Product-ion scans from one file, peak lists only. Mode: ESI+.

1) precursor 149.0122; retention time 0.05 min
data = [(84.960, 1000), (121.029, 176), (102.971, 158), (105.963, 67), (120.981, 49), (93.071, 45), (65.039, 45), (121.102, 36), (107.086, 31), (93.034, 22), (105.935, 21)]

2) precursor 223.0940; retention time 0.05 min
data = [(172.953, 1000), (223.094, 629), (190.963, 462), (213.979, 412), (154.942, 378), (136.931, 173), (195.968, 117), (84.960, 97), (163.073, 81), (191.104, 53), (125.021, 40), (165.089, 39), (84.082, 36), (122.055, 34)]

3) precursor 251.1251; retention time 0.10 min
data = [(251.126, 1000), (193.084, 252), (164.931, 196), (206.981, 116), (214.144, 69), (231.134, 67), (215.798, 66), (124.059, 64), (247.854, 59), (217.211, 56), (64.978, 54), (71.050, 54), (58.078, 44)]

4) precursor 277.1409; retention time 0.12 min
data = [(277.141, 1000), (262.929, 149), (235.169, 60), (123.081, 44), (263.957, 42), (193.852, 41), (193.092, 40), (194.869, 40), (243.829, 37), (115.146, 34), (50.912, 29)]

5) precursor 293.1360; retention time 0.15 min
data = [(293.136, 1000), (235.094, 111), (233.116, 70), (201.884, 59), (143.094, 49), (102.092, 44), (211.034, 41), (73.052, 40), (205.123, 40), (266.981, 40), (90.977, 36), (92.057, 36), (84.117, 35), (51.940, 34)]

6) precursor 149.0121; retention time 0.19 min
data = [(84.960, 1000), (102.971, 197), (121.029, 165), (120.981, 64), (65.039, 50), (105.963, 47), (121.101, 26), (93.034, 23), (121.040, 21)]

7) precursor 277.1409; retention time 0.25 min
data = [(277.141, 1000), (262.930, 209), (160.104, 50), (80.101, 43), (171.083, 37), (141.123, 35), (77.915, 34)]

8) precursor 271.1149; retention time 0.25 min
data = [(271.116, 1000), (197.079, 815), (123.042, 447), (186.222, 433), (260.932, 196), (224.190, 181), (239.090, 181), (243.054, 178), (221.751, 171), (65.050, 159), (84.997, 159), (114.994, 158), (223.831, 150), (84.960, 148)]

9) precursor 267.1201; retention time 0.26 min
data = [(267.121, 1000), (209.079, 231), (123.042, 115), (179.104, 71), (250.003, 58), (204.850, 53), (259.128, 51), (83.945, 50), (50.907, 47), (89.002, 44), (60.057, 44), (78.080, 43), (80.058, 42), (68.029, 40)]

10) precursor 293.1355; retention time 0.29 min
data = [(293.136, 1000), (235.094, 53), (266.910, 47), (275.127, 42), (98.113, 40), (212.968, 36), (68.911, 35), (123.042, 33), (67.090, 30), (56.073, 29)]

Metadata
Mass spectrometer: Q Exactive
Preparation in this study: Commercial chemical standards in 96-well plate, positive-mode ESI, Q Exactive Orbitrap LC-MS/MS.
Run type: standard
Material: O-PHOSPHOSERINE
Method: positive ESI, Q Exactive Orbitrap
Study: MSMS-Chooser - GNPS00005
